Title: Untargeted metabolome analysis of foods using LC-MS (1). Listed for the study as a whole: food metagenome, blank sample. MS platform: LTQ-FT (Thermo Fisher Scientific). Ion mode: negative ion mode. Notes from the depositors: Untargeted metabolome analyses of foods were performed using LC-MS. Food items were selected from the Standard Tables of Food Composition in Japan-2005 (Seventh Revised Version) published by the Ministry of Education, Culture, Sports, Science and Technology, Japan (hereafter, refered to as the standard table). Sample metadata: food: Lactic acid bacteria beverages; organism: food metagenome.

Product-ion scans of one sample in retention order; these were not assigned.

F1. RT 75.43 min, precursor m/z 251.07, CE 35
83.11 44
90.00 18
99.15 14
129.12 13
135.09 42
148.93 18
158.24 69
195.32 86
197.37 48
206.29 51
207.09 110
208.13 148
209.19 138
210.06 191
216.98 195
221.27 15
222.31 123
223.05 49
224.35 99
233.12 77
234.93 13
251.25 999

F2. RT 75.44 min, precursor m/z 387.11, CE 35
179.24 12
197.04 11
255.13 13
313.37 24
325.33 15
327.97 18
329.00 11
341.13 999
343.13 47
345.16 46
350.19 18
351.19 21
356.56 13
358.41 10
359.44 21
367.83 42
369.10 142
370.16 14

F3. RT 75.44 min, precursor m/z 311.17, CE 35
170.11 30
171.04 30
182.99 999
184.09 351
195.36 28
197.13 97
198.09 69
209.27 67
211.00 66
225.09 54
228.23 28
239.17 105
247.33 56
249.17 144
251.23 35
253.14 136
265.09 55
267.13 141
283.16 91
293.30 727
295.10 33
311.28 218

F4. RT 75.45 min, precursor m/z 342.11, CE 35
116.04 45
118.88 71
142.97 57
161.74 71
178.92 145
180.02 271
183.27 45
183.98 73
185.16 46
186.12 95
199.11 95
246.40 73
279.21 106
280.78 46
295.58 83
297.38 306
298.29 80
298.96 163
323.23 999
324.32 531
325.27 344
326.21 77

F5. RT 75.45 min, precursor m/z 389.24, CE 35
187.16 181
205.19 372
233.34 999
247.23 87
285.28 487
300.81 253
303.28 432
311.59 415
317.16 259
343.26 310
353.80 170
371.37 432
372.61 202

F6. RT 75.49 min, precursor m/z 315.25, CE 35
139.21 24
179.04 50
184.99 84
197.19 35
215.09 14
225.29 23
227.38 21
241.38 15
245.16 13
253.28 40
255.37 43
257.11 36
269.07 30
271.01 95
271.89 27
279.22 90
293.24 91
295.32 136
297.30 999
298.38 59
299.50 17
315.22 18

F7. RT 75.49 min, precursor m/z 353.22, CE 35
164.94 18
182.93 21
201.42 15
215.30 19
235.30 16
236.90 50
243.03 19
255.14 44
257.28 32
259.41 140
280.01 20
283.22 24
297.18 16
307.21 42
309.24 78
310.12 20
311.54 31
316.33 35
317.21 26
318.36 26
335.25 999
337.27 302

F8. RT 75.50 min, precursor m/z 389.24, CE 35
129.05 124
158.90 106
187.25 71
201.09 107
219.13 210
227.23 89
233.10 213
247.24 86
261.29 339
275.14 82
287.18 64
289.26 265
301.07 304
303.42 106
305.03 124
315.14 126
327.09 103
343.23 295
343.96 122
353.19 301
371.26 999
372.25 245

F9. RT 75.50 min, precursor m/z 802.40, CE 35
281.22 492
322.17 170
340.27 53
343.66 30
456.47 63
457.18 87
471.05 165
478.29 442
487.59 66
496.28 124
520.54 158
604.56 451
622.58 999
653.29 29
704.28 27
712.75 38
714.69 44
722.26 98
737.60 122
756.17 403
767.20 35
784.49 27

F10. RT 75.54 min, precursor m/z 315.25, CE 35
124.97 20
127.24 18
140.96 18
171.19 22
184.97 62
213.10 15
227.14 17
232.92 22
239.28 20
253.15 85
255.25 15
257.07 25
268.95 40
271.26 114
272.79 37
279.37 49
293.33 65
295.27 78
296.75 253
297.37 999
298.33 24
299.35 17

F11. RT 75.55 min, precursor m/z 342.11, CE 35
100.85 83
113.08 70
118.85 79
143.00 78
143.86 47
161.91 83
167.12 48
179.09 105
180.01 166
184.94 40
186.03 35
192.99 31
198.89 38
245.97 30
279.15 53
297.39 182
298.28 101
299.21 55
323.28 999
324.26 652
325.28 239
326.30 32

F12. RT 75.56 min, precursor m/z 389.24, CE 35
215.01 141
227.18 112
233.15 176
247.19 257
259.11 98
261.15 319
275.38 252
277.40 137
289.26 419
298.81 91
301.02 180
303.23 85
311.24 84
329.36 97
343.21 135
345.81 132
353.35 245
355.61 103
370.45 100
371.35 999
372.04 147
373.37 152

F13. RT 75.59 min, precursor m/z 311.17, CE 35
168.80 34
170.05 46
170.94 29
183.08 999
183.98 205
197.15 112
198.21 32
208.97 28
211.30 57
221.11 61
239.34 57
247.12 120
248.35 22
249.40 93
251.24 23
267.15 235
269.29 31
275.25 48
283.25 55
293.14 824
295.21 42
311.09 42

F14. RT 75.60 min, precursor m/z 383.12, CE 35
110.90 23
112.96 18
148.88 17
160.86 23
202.25 23
215.18 24
220.98 96
243.02 18
245.20 22
279.13 17
288.50 20
292.96 32
295.65 18
323.23 387
325.26 55
337.30 36
339.20 122
341.18 999
347.34 50
352.86 19
364.53 54
365.25 135

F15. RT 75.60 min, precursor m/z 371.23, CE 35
120.12 19
189.10 10
243.15 13
246.94 12
255.27 34
271.27 13
277.32 10
283.51 11
301.27 50
307.21 23
309.31 14
311.26 31
313.30 34
325.21 59
327.16 24
327.96 25
335.16 83
336.10 14
343.03 14
353.24 999
355.27 57

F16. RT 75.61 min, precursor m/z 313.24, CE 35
125.04 27
159.14 40
171.89 28
183.18 49
185.14 103
195.15 56
197.21 35
199.06 142
239.27 220
251.26 272
253.10 116
267.31 201
269.28 225
270.14 37
270.95 57
277.18 103
285.05 80
293.46 95
295.21 999
295.99 30
297.28 51
313.45 34

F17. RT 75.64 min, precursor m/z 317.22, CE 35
271.07 12
273.41 12
299.24 999
301.32 20

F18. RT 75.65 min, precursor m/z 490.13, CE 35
310.24 10
400.90 20
443.43 20
444.43 11
446.83 28
452.50 24
454.20 999
455.30 43
472.55 14
480.57 11

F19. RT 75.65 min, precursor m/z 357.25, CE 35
172.88 28
201.07 14
203.15 16
243.21 28
243.87 12
257.13 38
263.28 51
265.04 17
269.19 31
271.14 11
273.34 12
283.36 24
285.31 49
299.16 60
311.05 60
313.12 61
321.10 27
321.88 27
323.20 78
339.23 999
340.18 30
341.34 136

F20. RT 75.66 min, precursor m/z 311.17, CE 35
162.95 23
169.69 35
183.00 999
184.10 192
197.11 86
197.96 96
199.12 66
225.14 64
235.13 24
239.07 87
241.02 25
242.99 24
247.24 127
249.38 114
251.02 67
253.13 64
263.18 43
266.40 33
267.29 274
293.26 799
295.10 31
311.28 97

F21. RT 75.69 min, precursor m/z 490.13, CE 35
289.31 11
291.06 11
343.11 20
346.07 13
383.40 29
399.17 23
401.31 14
417.39 26
418.17 16
443.35 88
444.47 47
445.40 41
446.68 45
452.32 44
453.32 34
454.33 999
455.24 29
459.21 11
461.01 39
463.46 18
470.11 13
472.02 44

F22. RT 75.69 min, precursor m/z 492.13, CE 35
264.73 24
305.63 23
404.73 30
417.94 69
423.89 34
429.33 32
433.21 88
443.24 37
445.41 128
446.60 82
447.53 51
449.35 23
450.03 20
454.28 295
455.30 242
456.26 999
457.31 55
473.53 74
474.31 113
475.23 29
477.11 18
483.57 20

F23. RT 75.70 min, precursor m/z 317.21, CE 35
271.14 14
272.97 20
299.24 999
301.11 27

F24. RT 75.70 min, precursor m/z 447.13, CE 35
148.87 752
158.80 174
267.15 171
289.11 139
347.18 587
348.14 126
351.39 171
358.69 125
375.08 134
387.88 207
400.68 239
401.34 203
403.11 650
405.84 137
408.94 129
411.15 112
412.25 257
413.42 113
416.98 999
429.44 432
431.88 237
437.87 129

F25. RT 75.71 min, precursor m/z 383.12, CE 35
151.19 16
161.18 23
171.05 18
221.11 20
254.31 23
259.27 14
263.11 14
270.23 33
279.13 43
293.03 17
294.31 48
297.32 17
306.78 24
309.36 18
323.13 387
337.23 53
339.29 185
341.18 999
355.34 43
364.58 74
365.30 132
375.21 22

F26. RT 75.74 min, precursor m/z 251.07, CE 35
89.04 32
109.03 18
113.07 105
131.10 34
139.08 19
148.97 51
151.98 26
152.83 39
172.93 27
179.24 39
180.94 18
193.20 19
195.41 24
207.19 180
208.04 143
209.17 157
215.03 44
222.03 34
223.18 152
232.14 34
233.21 145
251.05 999

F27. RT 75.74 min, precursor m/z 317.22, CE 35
273.12 14
299.31 999
301.35 30

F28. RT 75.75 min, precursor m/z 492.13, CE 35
315.40 24
321.99 11
370.05 20
377.05 15
397.24 24
418.40 50
423.95 12
433.55 20
445.33 48
446.24 37
447.23 10
448.12 25
449.11 22
454.26 410
455.16 181
456.25 999
457.40 35
462.01 16
473.29 24
474.23 46
482.71 37

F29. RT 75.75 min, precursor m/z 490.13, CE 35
273.95 15
369.06 13
394.10 28
443.89 66
450.84 12
452.26 27
454.16 999
455.38 76
471.99 21
473.07 48

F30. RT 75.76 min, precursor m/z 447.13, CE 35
148.94 651
158.87 463
178.95 244
180.79 159
240.76 176
252.42 162
267.34 448
339.05 150
347.17 848
348.39 143
352.38 237
389.14 206
400.38 269
401.18 676
403.07 697
417.16 999
418.33 432
429.22 345
431.70 162
432.32 195
437.88 148
439.12 162

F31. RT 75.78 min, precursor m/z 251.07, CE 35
87.10 26
100.85 27
112.99 23
124.93 45
128.99 17
142.97 21
148.99 26
155.08 37
160.82 26
179.10 23
181.16 16
189.07 30
191.14 23
195.06 26
205.00 46
206.02 16
207.12 227
208.14 126
209.14 62
223.21 103
233.02 106
251.09 999

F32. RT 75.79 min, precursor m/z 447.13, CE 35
148.98 290
158.90 287
179.03 147
240.87 134
261.30 79
347.09 892
359.04 67
367.26 276
375.02 77
385.45 218
389.00 89
401.02 400
404.10 141
409.38 128
411.25 129
412.03 76
417.30 999
418.26 233
428.56 185
429.36 409
430.90 129
432.16 448

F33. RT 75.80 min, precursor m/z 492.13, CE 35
187.32 23
192.25 17
302.27 12
336.17 12
341.52 18
343.18 17
367.70 20
372.16 12
404.00 12
410.06 16
417.17 19
431.42 33
445.38 87
448.89 47
454.24 358
455.24 72
456.30 999
457.39 14
460.29 17
463.66 12
473.44 75
477.14 16

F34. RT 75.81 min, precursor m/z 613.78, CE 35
261.36 150
271.18 130
296.99 251
332.34 211
360.47 135
389.58 198
436.96 138
451.40 421
455.23 250
478.48 298
515.50 290
527.91 417
553.44 302
567.10 355
570.40 261
571.38 135
574.89 262
576.75 293
577.81 341
595.43 999
596.33 480
598.19 154

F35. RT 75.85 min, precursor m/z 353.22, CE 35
125.03 19
126.73 27
183.11 21
219.47 23
255.17 21
259.17 141
263.29 26
277.16 50
285.11 17
293.23 84
295.15 22
297.36 26
306.97 67
309.14 94
310.13 27
311.10 40
316.10 20
317.19 80
325.37 21
335.21 999
336.49 26
337.23 318

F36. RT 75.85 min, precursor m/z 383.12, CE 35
153.13 28
179.07 20
221.13 19
269.22 20
288.63 19
291.36 38
293.29 40
319.24 22
321.03 92
323.15 445
325.30 88
337.15 115
338.28 78
339.40 88
341.26 999
349.27 18
354.09 28
363.19 49
364.88 158
365.62 33
374.10 41
375.75 24

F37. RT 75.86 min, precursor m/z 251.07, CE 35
95.90 74
121.01 81
124.95 176
126.99 79
130.91 209
166.21 73
174.03 133
183.24 133
193.17 194
196.61 95
207.15 334
208.06 243
209.21 309
214.97 85
216.11 115
222.18 91
223.53 196
224.25 187
232.31 115
234.15 258
237.06 77
251.08 999

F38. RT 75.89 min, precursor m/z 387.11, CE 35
199.11 14
285.56 12
295.39 19
307.43 28
313.26 13
317.21 10
325.16 19
326.73 16
333.01 13
341.20 999
343.46 14
351.15 34
368.59 42
369.34 100
371.29 61
372.53 38

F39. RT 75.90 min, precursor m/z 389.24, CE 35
162.97 49
218.96 92
228.88 67
233.21 74
239.12 57
245.13 100
247.22 135
261.21 181
275.11 96
289.09 236
301.33 92
315.30 163
321.26 54
329.31 91
343.24 394
345.18 42
347.04 43
353.49 65
361.08 48
371.24 999
372.35 111
373.46 79

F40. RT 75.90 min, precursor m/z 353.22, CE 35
171.17 21
173.21 16
180.73 21
201.18 15
211.26 26
243.19 31
255.34 15
257.07 31
259.33 65
285.39 82
307.07 20
308.36 25
309.05 51
309.65 20
311.23 26
315.01 28
316.05 24
317.22 70
319.25 17
332.98 37
335.34 999
337.30 103

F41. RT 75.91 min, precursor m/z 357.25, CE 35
173.07 18
185.07 19
201.11 20
215.20 16
217.02 15
229.27 28
255.25 23
267.17 20
271.27 28
285.21 52
296.92 33
299.39 67
312.61 34
313.39 36
314.57 18
315.45 27
321.63 20
322.40 21
323.33 52
339.34 999
340.15 21
341.31 104

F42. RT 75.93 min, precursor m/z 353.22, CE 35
157.06 19
162.91 15
183.01 16
184.01 18
226.72 16
257.02 21
259.34 88
264.98 22
272.96 18
277.47 36
293.39 52
295.13 26
297.20 19
307.11 18
308.12 14
309.30 60
310.15 20
311.42 33
317.21 45
317.99 22
335.26 999
337.30 217

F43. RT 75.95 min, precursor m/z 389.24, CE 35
143.19 104
157.15 66
200.91 63
205.01 96
233.30 122
247.09 167
259.14 62
261.22 86
275.18 165
289.29 193
294.14 51
301.15 59
303.27 101
315.41 53
343.22 131
345.30 97
353.28 230
370.24 88
371.28 999
372.24 297
374.48 55
380.57 53

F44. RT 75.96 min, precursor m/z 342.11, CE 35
118.89 58
119.96 55
161.13 38
178.89 400
180.00 151
183.07 38
186.14 57
210.45 48
253.37 89
256.44 38
280.56 72
281.29 39
295.64 48
296.86 55
297.87 97
298.89 53
305.94 56
308.43 47
323.30 999
324.38 377
325.29 325
326.42 89

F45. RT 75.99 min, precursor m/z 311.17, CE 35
112.94 27
170.06 37
182.98 999
184.03 189
196.94 108
198.10 24
209.25 19
213.22 22
226.20 28
239.03 75
247.19 41
249.27 118
251.19 68
265.46 34
267.29 153
269.21 98
275.15 31
282.10 19
283.21 44
292.10 42
293.14 410
311.37 165

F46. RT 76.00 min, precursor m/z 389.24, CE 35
199.36 65
231.22 70
233.12 138
246.86 177
261.39 127
275.31 268
289.25 261
293.21 60
301.08 179
303.44 141
325.42 91
329.24 116
339.38 69
343.23 309
345.43 78
346.64 102
351.26 80
353.27 219
358.87 66
371.27 999
372.65 164
373.66 92

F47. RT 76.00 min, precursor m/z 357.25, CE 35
185.29 23
199.26 17
201.03 34
215.12 29
241.33 15
242.83 15
267.27 14
268.84 16
271.22 43
285.19 19
297.14 18
299.40 20
311.19 33
312.53 21
313.24 49
314.64 21
322.29 25
323.22 114
327.20 12
339.27 999
341.17 162
347.98 25

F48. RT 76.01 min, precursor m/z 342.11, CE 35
112.93 50
119.75 57
143.18 46
144.16 39
161.03 40
178.96 166
180.00 137
182.97 67
192.95 38
199.06 63
229.22 34
259.20 34
270.29 32
280.71 43
296.42 35
297.43 88
298.17 154
305.38 76
312.13 48
323.26 999
324.38 465
325.41 204

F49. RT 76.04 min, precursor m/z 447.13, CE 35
148.94 399
158.85 259
178.99 171
206.24 50
241.08 74
267.13 74
347.19 715
348.10 159
367.24 102
378.19 49
387.38 52
388.07 55
401.22 47
405.12 67
412.27 169
417.18 999
418.35 163
430.14 61
431.30 265
432.28 184
433.24 52
447.20 244

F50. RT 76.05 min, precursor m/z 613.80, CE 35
239.39 160
243.21 245
283.04 238
286.95 422
299.27 432
335.36 317
407.27 165
478.60 267
499.22 623
511.27 239
523.01 182
551.41 189
553.08 319
553.73 202
554.85 182
567.06 239
568.00 651
568.93 209
577.18 670
577.84 170
590.56 245
595.82 999

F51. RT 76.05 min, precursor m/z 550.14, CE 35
201.91 90
219.92 576
220.92 48
277.22 70
341.20 125
404.53 80
423.29 45
454.26 999
460.34 93
461.94 65
464.47 57
482.18 119
487.35 51
504.15 68
506.33 36
511.99 40
513.54 265
514.33 253
519.89 42
531.39 208
532.17 51
534.88 75

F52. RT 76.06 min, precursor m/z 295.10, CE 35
99.04 114
100.89 175
107.86 110
115.05 83
118.97 224
127.08 226
132.94 149
142.99 111
145.04 168
157.03 138
161.00 343
162.91 162
179.17 100
183.13 99
187.01 85
235.20 131
249.28 83
251.26 651
253.39 150
258.86 201
277.11 999
279.13 244

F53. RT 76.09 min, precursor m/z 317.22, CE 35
273.03 22
299.28 999
301.30 25

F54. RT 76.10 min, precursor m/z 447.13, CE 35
148.96 548
149.87 39
158.89 423
179.06 146
241.01 118
267.21 86
347.14 615
348.32 126
349.30 60
361.74 73
367.47 99
377.99 46
411.71 97
417.28 999
418.23 277
419.26 65
429.40 53
430.44 86
431.39 146
432.34 455
433.30 87
447.34 156

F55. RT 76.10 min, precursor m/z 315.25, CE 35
127.02 28
140.98 15
185.14 55
187.28 17
197.09 69
198.34 22
235.29 17
243.10 55
251.33 25
253.40 56
255.06 35
269.22 34
270.26 28
271.16 92
272.03 23
279.51 37
293.30 43
294.30 20
295.31 169
296.40 53
297.26 999
298.47 19

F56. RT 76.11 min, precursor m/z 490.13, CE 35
206.89 20
252.13 33
285.31 20
313.60 11
329.10 22
343.12 11
366.34 11
426.47 13
443.63 77
444.33 32
446.62 27
452.37 34
454.31 999
455.35 29
459.38 29
471.63 39
472.45 11

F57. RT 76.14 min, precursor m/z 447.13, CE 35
148.96 450
149.92 24
158.91 224
179.02 191
205.20 39
241.05 46
267.08 244
347.12 488
348.20 38
367.29 39
389.67 33
402.00 27
403.36 55
405.21 32
409.28 50
411.10 27
417.28 999
418.32 259
429.22 64
431.40 137
432.33 205
433.35 41

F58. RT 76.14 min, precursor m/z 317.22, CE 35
273.08 13
299.32 999
301.22 31

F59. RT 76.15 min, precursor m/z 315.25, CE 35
127.04 37
138.98 21
141.10 18
185.16 137
187.17 21
197.14 31
225.04 23
243.01 26
251.08 18
253.25 86
254.85 32
261.20 20
269.27 20
271.11 111
279.17 45
281.41 33
285.25 23
293.32 75
295.32 181
297.26 999
298.30 58
299.25 54

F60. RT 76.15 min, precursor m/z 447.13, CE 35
148.96 670
158.85 237
178.97 292
240.95 79
241.94 74
267.25 330
347.09 630
348.38 189
367.34 81
389.36 97
390.42 78
404.49 47
411.65 103
412.30 76
417.32 999
418.36 229
429.16 154
430.47 49
431.29 110
432.20 471
433.21 186
447.20 289

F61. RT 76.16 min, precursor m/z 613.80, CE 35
333.43 151
367.57 143
429.43 162
446.05 102
452.58 239
480.13 148
485.38 360
492.77 161
516.96 161
537.06 98
540.62 118
551.00 352
556.08 111
559.74 169
566.79 115
567.46 118
575.36 166
577.28 432
578.31 88
587.14 128
595.86 999
596.93 177

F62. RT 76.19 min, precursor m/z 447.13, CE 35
148.99 346
158.86 195
178.92 160
241.06 102
267.22 115
327.08 30
333.29 42
347.12 595
348.31 103
389.33 64
401.02 59
403.12 62
407.65 29
411.17 80
417.27 999
418.37 106
419.06 32
429.33 82
430.12 33
431.15 104
432.16 248
447.43 64

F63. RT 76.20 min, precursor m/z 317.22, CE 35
273.09 18
299.26 999
301.31 17
